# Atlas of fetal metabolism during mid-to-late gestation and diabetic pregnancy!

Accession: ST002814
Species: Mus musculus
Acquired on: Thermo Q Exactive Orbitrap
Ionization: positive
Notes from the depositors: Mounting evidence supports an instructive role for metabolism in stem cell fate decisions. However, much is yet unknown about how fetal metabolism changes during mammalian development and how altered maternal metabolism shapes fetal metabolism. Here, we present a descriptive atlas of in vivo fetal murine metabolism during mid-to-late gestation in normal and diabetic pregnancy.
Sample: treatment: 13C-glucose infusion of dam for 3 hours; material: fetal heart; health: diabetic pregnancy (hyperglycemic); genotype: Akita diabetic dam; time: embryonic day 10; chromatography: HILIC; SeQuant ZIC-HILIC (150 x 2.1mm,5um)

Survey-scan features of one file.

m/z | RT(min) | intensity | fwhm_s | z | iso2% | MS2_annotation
355.2842 | 1.60 | 1.1e6 | 19 | - | - |
280.2841 | 1.60 | 1.1e6 | 22 | - | - |
730.4209 | 1.60 | 1.1e6 | 16 | - | - |
563.1868 | 1.60 | 9.9e5 | 30 | - | - |
432.2383 | 1.60 | 9.8e5 | 19 | - | - |
280.2941 | 1.60 | 9.5e5 | 14 | - | - |
140.8859 | 1.60 | 9.3e5 | 27 | - | - |
362.2900 | 1.60 | 8.3e5 | 22 | - | - |
442.3375 | 1.60 | 6.8e5 | 25 | - | - |
280.2384 | 1.60 | 6.8e5 | 25 | - | - |
392.3372 | 1.60 | 6.5e5 | 22 | - | - |
189.1122 | 1.60 | 6.4e5 | 22 | - | - |
288.2531 | 1.60 | 6.3e5 | 16 | - | - |
400.3060 | 1.60 | 5.2e5 | 14 | - | - |
500.3790 | 1.60 | 5.1e5 | 22 | - | - |
81.0695 | 1.60 | 5.1e5 | 11 | - | - |
451.1639 | 1.60 | 5.0e5 | 22 | - | - |
292.2844 | 1.60 | 4.8e5 | 25 | - | - |
247.2338 | 1.60 | 4.7e5 | 19 | - | - |
382.2797 | 1.60 | 4.6e5 | 22 | - | - |
279.2320 | 1.60 | 4.6e5 | 19 | - | - |
444.3322 | 1.60 | 4.6e5 | 22 | - | - |
128.1071 | 1.60 | 4.5e5 | 22 | - | - |
280.1860 | 1.60 | 4.0e5 | 19 | - | - |
397.2584 | 1.60 | 3.6e5 | 14 | - | - |
336.3260 | 1.60 | 3.1e5 | 33 | - | - |
280.2636 | 1.64 | 4.2e8 | 27 | 1 | 1 |
404.2069 | 1.64 | 9.7e7 | 22 | 1 | 3 | C22H30NO6+
278.2481 | 1.64 | 7.3e7 | 22 | 1 | 3 |
296.2583 | 1.64 | 3.0e7 | 25 | 1 | - |
387.1802 | 1.64 | 2.9e7 | 22 | 1 | 3 |
298.2740 | 1.64 | 2.4e7 | 25 | 1 | 2 |
537.5357 | 1.64 | 1.5e7 | 27 | 1 | 7 | C34H69N2O2+
263.2370 | 1.64 | 1.2e7 | 27 | 1 | - | C18H31O+
559.5201 | 1.64 | 1.1e7 | 25 | 1 | - |
256.2634 | 1.64 | 1.0e7 | 30 | 1 | - | Palmitamide, C16H33NO [M+H]+
294.2427 | 1.64 | 7.9e6 | 22 | 1 | - |
403.1753 | 1.64 | 6.0e6 | 22 | 1 | - |
282.2294 | 1.64 | 4.4e6 | 27 | 1 | - |
295.2743 | 1.64 | 2.9e6 | 22 | - | - |
563.5046 | 1.64 | 2.4e6 | 25 | - | - |
485.3584 | 1.64 | 2.3e6 | 19 | - | - |
245.2264 | 1.64 | 2.3e6 | 27 | - | - |
314.2689 | 1.64 | 2.1e6 | 25 | 1 | - |
270.2427 | 1.64 | 2.0e6 | 19 | 1 | - |
282.3419 | 1.64 | 2.0e6 | 27 | - | - |
810.5998 | 1.64 | 1.8e6 | 25 | - | - | PC 38:4, C46H84NO8P [M+H]+
563.4115 | 1.64 | 1.7e6 | 27 | 1 | - |
563.7059 | 1.64 | 1.5e6 | 28 | 1 | - |
373.2949 | 1.64 | 1.5e6 | 25 | 1 | - |
595.5413 | 1.64 | 1.5e6 | 14 | 1 | - |
261.2213 | 1.64 | 1.4e6 | 25 | - | - |
668.4520 | 1.64 | 1.3e6 | 19 | - | - |
276.2325 | 1.64 | 1.2e6 | 25 | - | - |
577.5313 | 1.64 | 1.1e6 | 22 | - | - |
416.2278 | 1.64 | 1.0e6 | 19 | - | - |
666.4367 | 1.64 | 9.8e5 | 16 | - | - |
418.1861 | 1.64 | 9.5e5 | 16 | - | - |
121.0641 | 1.64 | 9.4e5 | 19 | - | - |
308.2947 | 1.64 | 9.0e5 | 25 | - | - |
184.1697 | 1.64 | 8.7e5 | 22 | - | - |
70.0652 | 1.64 | 8.5e5 | 27 | - | - |
888.4885 | 1.64 | 8.1e5 | 14 | - | - |
684.4473 | 1.64 | 7.5e5 | 14 | - | - |
297.2424 | 1.64 | 7.2e5 | 19 | - | - |
341.3162 | 1.64 | 7.2e5 | 27 | - | - |
271.2267 | 1.64 | 7.1e5 | 25 | - | - |
348.3108 | 1.64 | 6.7e5 | 51 | - | - |
105.0697 | 1.64 | 6.6e5 | 22 | - | - |
563.3632 | 1.64 | 6.4e5 | 25 | - | - |
399.1439 | 1.64 | 6.4e5 | 16 | - | - |
105.0693 | 1.64 | 6.2e5 | 19 | - | - |
72.0441 | 1.64 | 6.1e5 | 16 | - | - |
341.2434 | 1.64 | 5.5e5 | 25 | - | - |
575.5142 | 1.64 | 5.3e5 | 16 | - | - |
336.3107 | 1.64 | 5.3e5 | 25 | - | - |
196.1697 | 1.64 | 4.7e5 | 25 | - | - |
226.2165 | 1.64 | 4.5e5 | 33 | - | - |
422.3474 | 1.64 | 4.3e5 | 30 | - | - |
135.1168 | 1.64 | 3.6e5 | 19 | - | - |
279.1595 | 1.64 | 3.0e5 | 22 | - | - |
420.2016 | 1.69 | 9.4e6 | 19 | 1 | 4 |
219.1873 | 1.69 | 8.7e6 | 19 | 1 | - |
283.1175 | 1.69 | 7.7e6 | 22 | 1 | - |
243.1830 | 1.69 | 6.6e6 | 30 | 2 | - |
316.3209 | 1.69 | 4.5e6 | 25 | 1 | - | C19H42NO2+
316.2118 | 1.69 | 2.8e6 | 19 | - | - |
312.2531 | 1.69 | 2.8e6 | 22 | 1 | - |
316.2846 | 1.69 | 2.7e6 | 22 | 1 | - |
310.2375 | 1.69 | 2.5e6 | 22 | 1 | - |
267.1228 | 1.69 | 2.2e6 | 22 | - | - |
579.5462 | 1.69 | 2.1e6 | 25 | 1 | - |
280.3173 | 1.69 | 1.9e6 | 25 | 1 | 94 |
357.2382 | 1.69 | 1.8e6 | 19 | - | - |
200.2010 | 1.69 | 1.6e6 | 22 | - | - |
362.7588 | 1.69 | 1.5e6 | 25 | 2 | - |
272.1858 | 1.69 | 1.4e6 | 16 | - | - |
119.0487 | 1.69 | 1.3e6 | 22 | - | - |
326.2532 | 1.69 | 1.2e6 | 19 | - | - |
544.3401 | 1.69 | 1.2e6 | 19 | - | - |
325.2485 | 1.69 | 1.2e6 | 22 | - | - |
156.1384 | 1.69 | 1.2e6 | 22 | - | - |
509.5040 | 1.69 | 1.1e6 | 19 | 1 | - |
384.2956 | 1.69 | 1.1e6 | 16 | - | - |
434.1809 | 1.69 | 1.1e6 | 27 | - | - |
198.1854 | 1.69 | 1.0e6 | 27 | - | - |
300.2897 | 1.69 | 1.0e6 | 22 | - | - |
309.2268 | 1.69 | 1.0e6 | 19 | - | - |
522.3558 | 1.69 | 9.7e5 | 14 | - | - |
170.1540 | 1.69 | 8.4e5 | 30 | - | - |
557.5049 | 1.69 | 8.3e5 | 25 | - | - |
764.5457 | 1.69 | 8.2e5 | 27 | - | - |
357.3000 | 1.69 | 8.0e5 | 25 | - | - |
334.2506 | 1.69 | 7.7e5 | 25 | - | - |
142.1227 | 1.69 | 7.2e5 | 33 | - | - |
308.2219 | 1.69 | 6.4e5 | 19 | - | - |
71.0854 | 1.69 | 6.1e5 | 19 | - | - |
358.3679 | 1.69 | 5.8e5 | 19 | - | - |
324.2381 | 1.69 | 5.7e5 | 14 | - | - |
374.2650 | 1.69 | 5.6e5 | 19 | - | - |
280.2065 | 1.69 | 5.6e5 | 39 | - | - |
385.1643 | 1.69 | 5.6e5 | 16 | - | - |
212.2008 | 1.69 | 5.4e5 | 30 | - | - |
790.3814 | 1.69 | 5.3e5 | 11 | - | - |
224.2009 | 1.69 | 4.8e5 | 19 | - | - |
149.1325 | 1.69 | 4.4e5 | 27 | - | - |
291.2431 | 1.69 | 4.3e5 | 14 | - | - |
210.1852 | 1.69 | 4.3e5 | 25 | - | - |
359.2537 | 1.69 | 4.3e5 | 14 | - | - |
231.1592 | 1.69 | 3.4e5 | 25 | - | - |
265.1072 | 1.69 | 3.2e5 | 25 | - | - |
288.2895 | 1.73 | 1.6e7 | 25 | 1 | - |
419.1700 | 1.73 | 1.5e7 | 19 | 1 | 3 | C22H27O8+
436.1966 | 1.73 | 7.6e6 | 19 | 1 | - | C22H30NO8+
401.1595 | 1.73 | 5.8e6 | 19 | 1 | - | C22H25O7+
282.3334 | 1.73 | 4.3e6 | 36 | 1 | - |
251.1855 | 1.73 | 2.3e6 | 16 | - | - |
330.3366 | 1.73 | 1.4e6 | 25 | - | - |
481.4730 | 1.73 | 1.4e6 | 19 | 1 | - |
282.3245 | 1.73 | 1.1e6 | 30 | - | - |
524.3711 | 1.73 | 1.0e6 | 19 | - | - |
292.2270 | 1.73 | 1.0e6 | 22 | - | - |
400.3423 | 1.73 | 9.5e5 | 22 | - | - |
228.2322 | 1.73 | 8.9e5 | 25 | - | - |
274.0840 | 1.73 | 7.9e5 | 16 | - | - |
296.1855 | 1.73 | 7.3e5 | 19 | - | - |
171.1016 | 1.73 | 4.7e5 | 39 | - | - |
315.3008 | 1.73 | 4.7e5 | 19 | - | - |
561.3946 | 1.73 | 4.4e5 | 19 | - | - |
213.1484 | 1.73 | 3.0e5 | 28 | - | - |
240.2321 | 1.73 | 2.7e5 | 16 | - | - |
163.1329 | 1.78 | 4.6e6 | 16 | 1 | - |
282.1515 | 1.78 | 3.6e6 | 25 | 1 | - |
496.3395 | 1.78 | 3.1e6 | 19 | 1 | - |
258.2793 | 1.78 | 2.8e6 | 22 | 1 | - |
280.1375 | 1.78 | 1.6e6 | 25 | - | - |
228.1959 | 1.78 | 1.6e6 | 22 | - | - |
520.3399 | 1.78 | 1.5e6 | 22 | 1 | - |
180.1595 | 1.78 | 1.3e6 | 16 | - | - |
203.1391 | 1.78 | 1.0e6 | 16 | - | - |
186.1489 | 1.78 | 8.9e5 | 16 | - | - |
202.1439 | 1.78 | 7.5e5 | 28 | - | - |
215.1278 | 1.78 | 6.7e5 | 16 | - | - |
255.1591 | 1.78 | 6.2e5 | 16 | - | - |
123.0806 | 1.78 | 5.8e5 | 16 | - | - |
182.1540 | 1.78 | 5.3e5 | 33 | - | - |
278.1860 | 1.78 | 4.7e5 | 22 | - | - |
249.1697 | 1.78 | 4.7e5 | 19 | - | - |
426.3580 | 1.78 | 4.5e5 | 19 | - | - |
115.0756 | 1.78 | 4.4e5 | 19 | - | - |
217.1548 | 1.78 | 4.2e5 | 14 | - | - |
239.1644 | 1.78 | 3.6e5 | 16 | - | - |
111.0807 | 1.78 | 3.5e5 | 22 | - | - |
169.0860 | 1.78 | 3.3e5 | 19 | - | - |
137.0961 | 1.78 | 2.9e5 | 19 | - | - |
344.0660 | 1.78 | 2.7e5 | 28 | - | - |
230.2479 | 1.83 | 6.8e6 | 14 | 1 | - |
171.1492 | 1.83 | 1.5e6 | 19 | - | - |
242.1751 | 1.83 | 1.0e6 | 25 | - | - |
360.2013 | 1.83 | 9.9e5 | 14 | - | - |
109.1015 | 1.83 | 9.2e5 | 25 | - | - |
388.2537 | 1.83 | 6.6e5 | 14 | - | - |
262.1649 | 1.83 | 5.6e5 | 22 | - | - |
181.1223 | 1.83 | 5.2e5 | 19 | - | - |
435.1652 | 1.83 | 4.3e5 | 11 | - | - |
371.3269 | 1.83 | 4.1e5 | 14 | - | - |
372.3107 | 1.83 | 4.1e5 | 14 | - | - |
246.1699 | 1.83 | 3.8e5 | 19 | - | - |
375.2489 | 1.83 | 3.8e5 | 11 | - | - |
432.2806 | 1.83 | 3.5e5 | 14 | - | - |
199.1330 | 1.83 | 2.9e5 | 22 | - | - |
424.3418 | 1.83 | 2.6e5 | 14 | - | - |
238.1202 | 1.83 | 2.5e5 | 19 | - | - |
172.1333 | 1.87 | 9.1e6 | 22 | 1 | - | C9H18NO2+
301.2849 | 1.87 | 2.1e6 | 14 | - | - |
343.2954 | 1.87 | 1.3e6 | 11 | - | - |
193.1435 | 1.87 | 1.3e6 | 11 | - | - |
244.1911 | 1.87 | 1.1e6 | 11 | - | - |
344.2280 | 1.87 | 1.1e6 | 11 | - | - |
285.2891 | 1.87 | 1.0e6 | 42 | - | - |
